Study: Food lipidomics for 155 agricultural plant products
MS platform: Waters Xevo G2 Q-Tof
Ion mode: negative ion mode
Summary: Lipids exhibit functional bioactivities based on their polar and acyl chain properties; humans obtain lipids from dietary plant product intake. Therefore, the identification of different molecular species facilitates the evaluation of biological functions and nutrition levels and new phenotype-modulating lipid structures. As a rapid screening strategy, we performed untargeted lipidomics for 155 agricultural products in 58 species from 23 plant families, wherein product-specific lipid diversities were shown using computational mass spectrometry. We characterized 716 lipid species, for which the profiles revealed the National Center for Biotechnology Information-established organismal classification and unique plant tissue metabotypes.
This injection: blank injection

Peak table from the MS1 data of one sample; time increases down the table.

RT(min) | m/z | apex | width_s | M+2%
3.62 | 168.889 | 2.4e2 | 1 | -
3.63 | 261.885 | 3.3e2 | 1 | -
3.63 | 111.019 | 1.8e2 | 2 | -
3.63 | 186.863 | 1.3e2 | 2 | -
3.63 | 132.868 | 1.3e2 | 2 | -
3.63 | 324.708 | 1.4e2 | 2 | -
3.63 | 145.052 | 1.3e2 | 3 | -
3.63 | 216.913 | 2.3e2 | 1 | -
3.63 | 201.807 | 1.7e2 | 2 | -
3.64 | 134.865 | 2.2e2 | 2 | -
3.64 | 263.888 | 1.4e2 | 2 | -
3.65 | 341.049 | 1.2e2 | 3 | -
3.65 | 324.712 | 3.8e2 | 3 | -
3.65 | 141.870 | 3.5e2 | 4 | -
3.65 | 143.866 | 2.6e2 | 3 | -
3.66 | 695.469 | 4.7e2 | 5 | -
3.66 | 134.037 | 2.2e2 | 2 | -
3.67 | 180.915 | 3.8e2 | 1 | -
3.67 | 107.027 | 1.4e2 | 3 | -
3.67 | 673.474 | 1.8e2 | 3 | -
3.68 | 297.864 | 3.1e2 | 1 | -
3.68 | 696.463 | 1.2e2 | 2 | -
3.68 | 669.441 | 5.0e2 | 2 | -
3.68 | 691.436 | 1.3e2 | 3 | -
3.69 | 144.876 | 4.9e2 | 2 | -
3.69 | 182.920 | 2.0e2 | 2 | -
3.70 | 142.884 | 2.6e2 | 3 | -
3.70 | 106.040 | 2.1e2 | 4 | -
3.70 | 132.869 | 1.7e2 | 5 | -
3.70 | 696.480 | 2.2e2 | 2 | -
3.70 | 130.040 | 1.3e2 | 1 | -
3.70 | 261.890 | 4.9e2 | 1 | -
3.71 | 201.803 | 1.9e2 | 2 | -
3.71 | 168.888 | 1.5e2 | 4 | -
3.72 | 671.460 | 3.8e2 | 3 | -
3.72 | 320.712 | 3.4e2 | 2 | -
3.72 | 216.907 | 2.2e2 | 3 | -
3.73 | 320.719 | 4.4e2 | 2 | -
3.73 | 122.041 | 2.0e2 | 3 | -
3.73 | 696.463 | 2.6e2 | 2 | -
